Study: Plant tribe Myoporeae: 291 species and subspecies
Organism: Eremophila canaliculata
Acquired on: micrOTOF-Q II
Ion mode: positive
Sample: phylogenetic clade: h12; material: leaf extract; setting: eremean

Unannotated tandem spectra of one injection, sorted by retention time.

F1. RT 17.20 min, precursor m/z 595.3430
top [60-100%]: 245.1542
mid [5-25%]: 246.1589, 263.1667, 297.1862, 315.1959
low [0-5%]: 215.1358, 247.1585, 285.6868, 316.1951, 353.2741

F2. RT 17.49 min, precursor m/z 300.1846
top [60-100%]: 173.0961, 201.0898
mid [5-25%]: 145.1052, 155.0865, 174.0974, 183.0831, 199.1156, 202.0921, 227.1058, 265.1527

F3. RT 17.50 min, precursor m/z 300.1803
top [60-100%]: 173.0957, 201.0927
mid [5-25%]: 155.0851, 174.1028, 183.0837, 199.1142, 202.0927, 223.1480, 227.1063, 265.1589

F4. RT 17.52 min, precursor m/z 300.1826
top [60-100%]: 173.0958, 201.0929
mid [5-25%]: 155.0839, 159.0804, 174.1025, 199.1093, 202.0960, 213.1250, 227.1038, 247.1459

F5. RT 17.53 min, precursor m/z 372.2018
top [60-100%]: 213.0897, 295.1673
mid [5-25%]: 157.0706, 211.1175, 214.0920, 215.0950, 231.0948, 239.1095, 295.2737, 296.1701

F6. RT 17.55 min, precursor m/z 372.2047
top [60-100%]: 213.0900, 295.1696
mid [5-25%]: 195.0777, 214.0961, 253.1218, 296.1760
low [0-5%]: 231.1038, 239.1204, 277.1684, 313.1592

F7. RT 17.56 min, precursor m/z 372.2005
top [60-100%]: 213.0919, 295.1651
mid [5-25%]: 185.0987, 211.1103, 214.0981, 231.1029, 296.1675, 297.1743
low [0-5%]: 109.0984, 239.1070

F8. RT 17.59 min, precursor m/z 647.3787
top [60-100%]: 261.1479
high [25-60%]: 243.1400, 315.1928
mid [5-25%]: 207.1017, 241.1275, 297.1836, 316.1954, 345.2069, 345.2399, 629.3917

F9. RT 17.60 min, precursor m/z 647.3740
top [60-100%]: 261.1478
high [25-60%]: 241.1219, 243.1427, 262.1516, 315.2016
mid [5-25%]: 207.0979, 227.1000, 229.1209, 244.1378, 345.1973

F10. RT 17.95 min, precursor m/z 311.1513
top [60-100%]: 227.0739, 228.0816, 241.0886, 268.1086
high [25-60%]: 83.0828, 201.0487, 229.0833, 229.1225, 242.0881, 269.1171

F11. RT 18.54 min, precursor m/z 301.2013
top [60-100%]: 177.0912, 191.0686
high [25-60%]: 145.0660, 159.0781
mid [5-25%]: 69.0710, 109.1016, 163.0784, 173.0980, 178.0930, 231.1345

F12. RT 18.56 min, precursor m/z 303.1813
top [60-100%]: 191.0704
high [25-60%]: 163.0750
mid [5-25%]: 137.0613, 145.0674, 151.0376, 159.0799, 173.0554, 177.0882, 192.0742, 205.0846

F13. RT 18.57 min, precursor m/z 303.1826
top [60-100%]: 191.0709
mid [5-25%]: 69.0683, 117.0679, 145.0660, 159.0822, 163.0752, 173.0603, 177.0891, 192.0736, 193.0790

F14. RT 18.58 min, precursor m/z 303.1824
top [60-100%]: 191.0715
high [25-60%]: 192.0760
mid [5-25%]: 69.0713, 145.0659, 151.0375, 159.0800, 163.0749, 177.0538, 177.0914, 205.0856

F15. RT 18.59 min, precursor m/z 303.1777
top [60-100%]: 191.0693
high [25-60%]: 145.0640
mid [5-25%]: 159.0794, 163.0758, 173.0927, 175.0708, 177.0906, 192.0731, 193.0796, 205.0831

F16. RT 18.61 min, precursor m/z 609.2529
top [60-100%]: 86.0694, 275.1619, 299.2003, 313.2959

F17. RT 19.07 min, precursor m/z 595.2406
top [60-100%]: 483.3914, 535.2371
high [25-60%]: 113.0933, 199.1316, 245.1417, 566.3198, 593.3727

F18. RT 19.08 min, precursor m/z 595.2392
top [60-100%]: 215.1345, 383.1316, 419.1556, 491.7405, 535.2671

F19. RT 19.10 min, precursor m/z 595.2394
top [60-100%]: 535.2354
high [25-60%]: 241.2080, 337.2721

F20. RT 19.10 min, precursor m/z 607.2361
top [60-100%]: 300.1639, 314.1761, 547.2267, 592.7717

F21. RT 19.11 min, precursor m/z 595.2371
top [60-100%]: 535.2338
high [25-60%]: 259.1707, 465.2680

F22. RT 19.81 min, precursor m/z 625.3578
top [60-100%]: 177.0907
high [25-60%]: 301.2144
mid [5-25%]: 91.0625, 163.0770, 178.0930, 191.1059, 245.1516, 283.1703, 302.2072, 325.1562

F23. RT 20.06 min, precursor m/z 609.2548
top [60-100%]: 273.1451, 574.2356, 591.2722, 607.2532
high [25-60%]: 277.2498, 293.2195, 299.2198, 331.1944, 592.2387, 607.4193

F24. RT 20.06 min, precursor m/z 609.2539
top [60-100%]: 591.2540, 607.2541, 607.3138
high [25-60%]: 177.0856, 227.1379, 299.2231, 301.2161, 550.2386, 592.2076

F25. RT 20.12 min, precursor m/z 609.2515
top [60-100%]: 591.2518
high [25-60%]: 109.1010, 177.0923, 291.2120, 337.2408, 559.2430, 591.3090, 592.2566, 592.3251, 607.2717

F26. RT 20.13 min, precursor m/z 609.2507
top [60-100%]: 591.2703
high [25-60%]: 177.0978, 301.2868, 560.2556, 578.2379, 607.2456
mid [5-25%]: 301.2129, 495.0707, 583.9655, 592.2520

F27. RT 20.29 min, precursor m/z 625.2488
top [60-100%]: 608.2589
high [25-60%]: 536.2346, 538.2543, 565.2561, 581.2673
mid [5-25%]: 505.2942, 522.2368, 539.2650, 566.2372, 609.2957

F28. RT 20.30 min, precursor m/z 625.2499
top [60-100%]: 538.2613, 581.2791, 608.2692
high [25-60%]: 566.2325, 607.2526, 609.2642
mid [5-25%]: 521.3043, 537.2598, 567.2527, 582.2660

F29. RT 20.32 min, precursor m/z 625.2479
top [60-100%]: 538.2511, 608.2635
high [25-60%]: 565.2593, 566.2521, 607.2404, 609.2692
mid [5-25%]: 177.0872, 493.2521, 536.2443, 582.2626

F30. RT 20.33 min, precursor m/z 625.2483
top [60-100%]: 608.2592
high [25-60%]: 536.2406, 537.2359, 538.2872, 565.2478, 566.2487, 609.2581, 609.3344
mid [5-25%]: 539.2549, 607.2569

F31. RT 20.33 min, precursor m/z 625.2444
top [60-100%]: 538.2565, 608.2679
high [25-60%]: 521.2432, 536.2343, 565.2455, 566.2431, 581.2824, 607.2549, 609.2593
mid [5-25%]: 582.2749

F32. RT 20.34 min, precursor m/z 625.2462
top [60-100%]: 538.2574, 565.2382, 608.2612
high [25-60%]: 521.2462, 537.2375, 539.2572, 566.2335, 566.3063, 607.2647, 609.2615

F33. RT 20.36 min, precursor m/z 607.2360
top [60-100%]: 177.0894, 201.0777, 275.1904, 301.2118, 547.2195
high [25-60%]: 151.0728, 301.1635, 587.2754, 594.9171

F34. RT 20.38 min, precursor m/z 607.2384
top [60-100%]: 301.2361, 547.2340, 548.2349
high [25-60%]: 68.0693, 163.0715, 240.2802, 317.2048, 548.4644, 580.4018

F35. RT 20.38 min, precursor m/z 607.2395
top [60-100%]: 301.2154, 547.2181
high [25-60%]: 83.1038, 177.0888, 287.2329, 365.2285

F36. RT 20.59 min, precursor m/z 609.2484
top [60-100%]: 177.0878, 301.2148, 591.2513, 591.3432, 592.2715
high [25-60%]: 302.2177, 531.2007, 531.2452, 599.3747, 607.2646

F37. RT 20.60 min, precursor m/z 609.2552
top [60-100%]: 591.2576
high [25-60%]: 313.1820, 592.2731, 607.3261
mid [5-25%]: 177.1059, 299.1815, 300.2528, 548.3073

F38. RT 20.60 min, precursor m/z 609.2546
top [60-100%]: 591.2542
high [25-60%]: 177.0980, 273.1476, 559.2285, 560.2597, 591.3827, 592.2579
mid [5-25%]: 428.7342, 572.1463, 593.2709

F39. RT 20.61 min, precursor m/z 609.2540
top [60-100%]: 591.2533
high [25-60%]: 592.2597
mid [5-25%]: 95.0916, 109.1125, 301.2053, 487.1989, 531.2352, 559.2258, 560.2297, 573.3726

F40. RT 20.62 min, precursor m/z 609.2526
top [60-100%]: 591.2581
high [25-60%]: 592.2592
mid [5-25%]: 151.1479, 219.1752, 531.2367, 532.2296, 559.2255, 591.4895, 592.3199, 593.2811

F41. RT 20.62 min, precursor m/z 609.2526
top [60-100%]: 591.2597
high [25-60%]: 592.2509
mid [5-25%]: 185.1001, 531.2231, 559.2297, 577.2877, 578.2851, 592.3795, 593.3137, 607.3267

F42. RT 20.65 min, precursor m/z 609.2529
top [60-100%]: 591.2579
high [25-60%]: 592.2550
mid [5-25%]: 531.2454, 532.2318, 550.2575, 559.2302, 560.2645, 577.2368, 593.2520
low [0-5%]: 331.2013

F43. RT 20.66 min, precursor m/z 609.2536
top [60-100%]: 591.2568
high [25-60%]: 592.2628
mid [5-25%]: 531.2375, 531.2786, 532.2335, 559.2234, 593.2618
low [0-5%]: 560.2241

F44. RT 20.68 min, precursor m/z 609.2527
top [60-100%]: 591.2573
high [25-60%]: 592.2607
mid [5-25%]: 301.2123, 531.2278, 559.2348, 593.2820
low [0-5%]: 532.2466, 560.2471

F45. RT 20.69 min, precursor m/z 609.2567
top [60-100%]: 591.2571
high [25-60%]: 592.2604
mid [5-25%]: 301.2228, 531.2368, 559.2332, 593.2656
low [0-5%]: 549.2371, 550.2559, 577.2393, 607.2765

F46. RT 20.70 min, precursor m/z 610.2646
top [60-100%]: 610.2717
mid [5-25%]: 591.2665, 592.2628
low [0-5%]: 177.0876, 301.2130, 331.1804, 531.2359, 559.2360, 577.2472, 593.2704

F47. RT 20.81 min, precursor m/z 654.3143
top [60-100%]: 637.3012
high [25-60%]: 638.3102
mid [5-25%]: 317.2058, 581.2346, 582.2260, 638.5190, 639.3342
low [0-5%]: 297.1940, 307.6991, 525.1667

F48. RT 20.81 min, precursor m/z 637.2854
top [60-100%]: 581.2343
high [25-60%]: 582.2576
mid [5-25%]: 257.1759, 337.0177, 352.2936, 393.0872, 523.7709, 525.1891, 526.1833, 583.2253

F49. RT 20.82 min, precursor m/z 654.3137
top [60-100%]: 637.3083
high [25-60%]: 638.3032
mid [5-25%]: 299.2025, 581.2465, 582.2446, 583.2523, 639.3094
low [0-5%]: 123.1156, 318.2135

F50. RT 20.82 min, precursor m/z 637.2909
top [60-100%]: 581.2424
high [25-60%]: 582.2538
mid [5-25%]: 337.0210, 359.2668, 393.1328, 525.1806, 583.2440, 622.3076

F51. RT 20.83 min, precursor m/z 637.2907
top [60-100%]: 581.2469
high [25-60%]: 582.2472
mid [5-25%]: 337.0139, 393.0883, 525.1941, 526.1711, 583.3129, 602.4778
low [0-5%]: 527.1824

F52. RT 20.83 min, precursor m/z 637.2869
top [60-100%]: 581.2357
high [25-60%]: 582.2414, 582.3084
mid [5-25%]: 147.1123, 303.2697, 393.0912, 525.1663, 526.2512, 583.2523, 625.2979

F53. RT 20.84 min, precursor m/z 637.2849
top [60-100%]: 581.2415
high [25-60%]: 582.2377
mid [5-25%]: 141.0712, 299.2231, 393.0937, 525.1802, 526.1772, 569.3710, 581.3482, 583.2272

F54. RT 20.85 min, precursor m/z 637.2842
top [60-100%]: 581.2367
high [25-60%]: 582.2453
mid [5-25%]: 305.2183, 337.0158, 353.2518, 393.1119, 525.1796, 583.2526

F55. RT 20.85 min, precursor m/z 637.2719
top [60-100%]: 581.2394
high [25-60%]: 582.2409
mid [5-25%]: 227.2276, 287.1447, 298.1633, 319.1928, 393.0967, 525.1673, 525.2430, 583.2592

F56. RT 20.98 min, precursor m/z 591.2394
top [60-100%]: 177.0837, 275.1978, 301.2581, 589.2360

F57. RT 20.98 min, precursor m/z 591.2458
top [60-100%]: 275.1527, 589.2358
high [25-60%]: 177.0866, 299.1983, 304.2364, 315.2128

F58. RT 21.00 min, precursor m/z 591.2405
top [60-100%]: 161.1239, 589.2541, 589.3221, 589.4153

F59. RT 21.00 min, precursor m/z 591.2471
top [60-100%]: 207.1104, 209.1021, 217.2089, 574.3411, 589.3455

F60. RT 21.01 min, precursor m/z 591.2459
top [60-100%]: 261.2239, 292.1929, 299.1975, 416.2965
high [25-60%]: 589.4973

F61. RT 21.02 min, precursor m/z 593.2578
top [60-100%]: 591.2552
mid [5-25%]: 274.1364, 299.1934, 301.1767, 356.2651, 464.3241, 501.7394, 533.2507, 591.4600

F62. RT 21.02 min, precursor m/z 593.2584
top [60-100%]: 591.2568
mid [5-25%]: 177.0997, 478.7770, 531.1429, 533.2105, 533.2664, 534.2697

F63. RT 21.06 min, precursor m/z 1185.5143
top [60-100%]: 593.2715
high [25-60%]: 594.2775
mid [5-25%]: 591.2820, 592.2530, 593.5964, 595.2881
low [0-5%]: 941.1011

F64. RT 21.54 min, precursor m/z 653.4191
top [60-100%]: 177.0899, 301.2147, 317.2119
high [25-60%]: 299.2017, 319.2231, 335.2172
mid [5-25%]: 191.1067, 302.2127, 318.2083, 594.1537

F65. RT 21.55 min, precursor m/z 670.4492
top [60-100%]: 301.2150, 317.2102
high [25-60%]: 177.0925, 299.1995, 302.2169, 318.2101, 319.2226, 335.2243
mid [5-25%]: 178.0894, 336.2235

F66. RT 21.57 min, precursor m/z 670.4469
top [60-100%]: 301.2156, 317.2098
high [25-60%]: 177.0890, 299.2026, 302.2176, 318.2152, 319.2267, 335.2192
mid [5-25%]: 300.1978, 320.2250

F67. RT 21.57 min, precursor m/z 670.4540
top [60-100%]: 301.2160, 317.2098
high [25-60%]: 177.0903, 299.1991, 318.2147, 319.2290, 335.2191
mid [5-25%]: 191.1038, 302.2119, 320.2310

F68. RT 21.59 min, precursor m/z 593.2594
top [60-100%]: 533.2512
mid [5-25%]: 177.1023, 241.1908, 277.2222, 338.2166, 489.2243, 534.2486, 534.3205

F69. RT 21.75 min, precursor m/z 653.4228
top [60-100%]: 177.0894, 301.2147, 317.2111
high [25-60%]: 299.1988, 302.2154, 319.2214
mid [5-25%]: 178.0910, 191.1117, 318.2106, 335.2239

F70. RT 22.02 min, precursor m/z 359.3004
top [60-100%]: 71.0854, 85.1019, 95.0853
high [25-60%]: 81.0702, 83.0852, 97.1024, 109.1022
mid [5-25%]: 69.0701, 111.1157, 267.2675

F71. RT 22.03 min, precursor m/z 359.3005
top [60-100%]: 71.0849, 81.0695, 85.1011, 95.0854
high [25-60%]: 67.0548, 83.0855, 97.0998, 109.0994, 341.3088
mid [5-25%]: 267.2726

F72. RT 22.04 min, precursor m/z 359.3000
top [60-100%]: 71.0852, 85.1008, 95.0863
high [25-60%]: 67.0535, 81.0703, 83.0847, 97.1009, 109.1013, 123.1161
mid [5-25%]: 69.0691

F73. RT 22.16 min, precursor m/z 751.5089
top [60-100%]: 589.4769
high [25-60%]: 259.2096, 313.2759, 333.2413, 590.4832
mid [5-25%]: 161.1309, 231.1997, 241.1985, 334.2361, 733.5254

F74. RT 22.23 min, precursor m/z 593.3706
top [60-100%]: 177.0918, 301.2178
mid [5-25%]: 123.1150, 175.0709, 178.0940, 191.1079, 217.1242, 231.1414, 299.2035, 302.2080

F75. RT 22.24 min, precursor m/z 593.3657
top [60-100%]: 177.0909, 301.2117
mid [5-25%]: 178.0935, 189.0972, 191.1058, 191.1394, 231.1357, 259.1706, 275.1576, 302.2159

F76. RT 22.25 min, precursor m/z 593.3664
top [60-100%]: 177.0906
high [25-60%]: 301.2157
mid [5-25%]: 178.0918, 191.1024, 245.1558, 299.2020, 302.2180
low [0-5%]: 163.0735, 275.1626, 300.2065

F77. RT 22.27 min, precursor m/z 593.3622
top [60-100%]: 177.0896
high [25-60%]: 301.2152
mid [5-25%]: 163.0750, 178.0925, 191.1077, 217.1213, 231.1389, 245.1496, 299.1975, 302.2207

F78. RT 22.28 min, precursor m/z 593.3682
top [60-100%]: 177.0909, 301.2152
mid [5-25%]: 137.0618, 178.0943, 191.1078, 231.1385, 245.1476, 275.1562, 299.2002, 302.2199

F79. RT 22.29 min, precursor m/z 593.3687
top [60-100%]: 177.0912, 301.2159
mid [5-25%]: 163.0720, 178.0909, 191.1082, 205.1208, 231.1369, 283.2117, 299.1987, 302.2182

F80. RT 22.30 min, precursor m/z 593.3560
top [60-100%]: 177.0911, 301.2159
mid [5-25%]: 178.0889, 189.0889, 191.1051, 205.1165, 231.1366, 245.1546, 259.1659, 302.2165

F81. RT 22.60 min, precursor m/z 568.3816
top [60-100%]: 219.1745
high [25-60%]: 109.1009, 127.1113, 161.1321, 201.1612, 237.1871, 315.1995
mid [5-25%]: 111.0759, 159.1146, 220.1730

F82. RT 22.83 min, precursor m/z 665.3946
top [60-100%]: 347.1833
high [25-60%]: 177.0945, 301.2132
mid [5-25%]: 191.1056, 199.1104, 302.2381, 348.1888, 365.1878, 663.4958, 665.3900

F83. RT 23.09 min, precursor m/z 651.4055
top [60-100%]: 177.0894, 301.2147
mid [5-25%]: 137.0586, 178.1011, 191.1100, 300.2014, 301.2711, 302.2193, 315.1957, 333.2059

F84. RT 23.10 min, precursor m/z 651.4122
top [60-100%]: 177.0911, 301.2135
high [25-60%]: 302.2180
mid [5-25%]: 137.0577, 178.0965, 189.0905, 191.1031, 231.1325, 299.1905, 333.2068

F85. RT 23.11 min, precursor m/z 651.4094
top [60-100%]: 177.0904, 301.2178
high [25-60%]: 178.0925, 302.2169
mid [5-25%]: 231.1444, 245.1485, 297.1899, 315.1947, 333.2053, 334.2084

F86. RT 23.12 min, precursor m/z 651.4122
top [60-100%]: 177.0907, 301.2154
mid [5-25%]: 178.0963, 191.1060, 229.1220, 245.1497, 301.3211, 302.2210, 315.1978, 333.2426

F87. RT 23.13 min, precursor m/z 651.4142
top [60-100%]: 301.2137
high [25-60%]: 177.0878, 302.2170
mid [5-25%]: 163.0766, 178.0990, 191.1105, 243.1308, 315.1893, 333.2008, 333.2347

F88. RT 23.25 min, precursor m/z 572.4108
top [60-100%]: 219.1756
high [25-60%]: 109.0998, 127.1104, 161.1323, 201.1633, 237.1868
mid [5-25%]: 111.0779, 119.0860, 159.1174, 220.1763

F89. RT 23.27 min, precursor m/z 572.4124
top [60-100%]: 219.1746
high [25-60%]: 109.1007, 127.1122, 161.1316, 201.1629, 237.1839
mid [5-25%]: 107.0856, 111.0807, 202.1613, 220.1783

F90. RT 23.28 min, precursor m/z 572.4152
top [60-100%]: 219.1740
high [25-60%]: 109.1006, 127.1127, 161.1318, 201.1645, 237.1839
mid [5-25%]: 111.0802, 159.1170, 220.1752, 238.1881

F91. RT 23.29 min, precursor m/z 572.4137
top [60-100%]: 219.1738
high [25-60%]: 109.1002, 127.1116, 161.1331, 201.1633, 237.1848
mid [5-25%]: 111.0816, 159.1170, 177.1612, 220.1773

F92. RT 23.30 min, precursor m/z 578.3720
top [60-100%]: 259.1725
high [25-60%]: 259.2669

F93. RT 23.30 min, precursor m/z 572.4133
top [60-100%]: 219.1730
high [25-60%]: 109.1014, 127.1114, 161.1319, 201.1624, 237.1851
mid [5-25%]: 111.0803, 145.1007, 159.1166, 220.1779

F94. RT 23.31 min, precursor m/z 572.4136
top [60-100%]: 219.1734
high [25-60%]: 109.1011, 127.1105, 161.1314, 201.1642, 237.1847
mid [5-25%]: 111.0807, 159.1169, 179.1409, 220.1771

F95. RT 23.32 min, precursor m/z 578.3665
top [60-100%]: 229.1623, 260.1680, 285.2106, 571.1312

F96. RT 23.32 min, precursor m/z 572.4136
top [60-100%]: 219.1737
high [25-60%]: 109.1002, 127.1127, 161.1313, 201.1623, 237.1854
mid [5-25%]: 111.0784, 121.1017, 159.1167, 220.1779

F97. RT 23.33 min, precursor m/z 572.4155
top [60-100%]: 219.1729
high [25-60%]: 109.1009, 127.1104, 161.1320, 201.1639, 237.1859
mid [5-25%]: 95.0848, 111.0810, 159.1192, 179.1439

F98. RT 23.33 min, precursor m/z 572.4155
top [60-100%]: 219.1737
high [25-60%]: 109.0997, 127.1116, 161.1323, 201.1625, 237.1857
mid [5-25%]: 145.1003, 159.1152, 202.1660, 220.1793

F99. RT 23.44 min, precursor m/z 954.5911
top [60-100%]: 613.4817
high [25-60%]: 335.2601, 614.4852
mid [5-25%]: 163.0618, 261.2154, 333.2478, 336.2585, 337.2552, 595.4863, 615.4745

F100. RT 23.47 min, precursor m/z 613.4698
top [60-100%]: 613.4774
mid [5-25%]: 109.1043, 159.1093, 259.2103, 261.2199, 333.2499, 335.2559, 337.2715, 503.4272, 595.4610
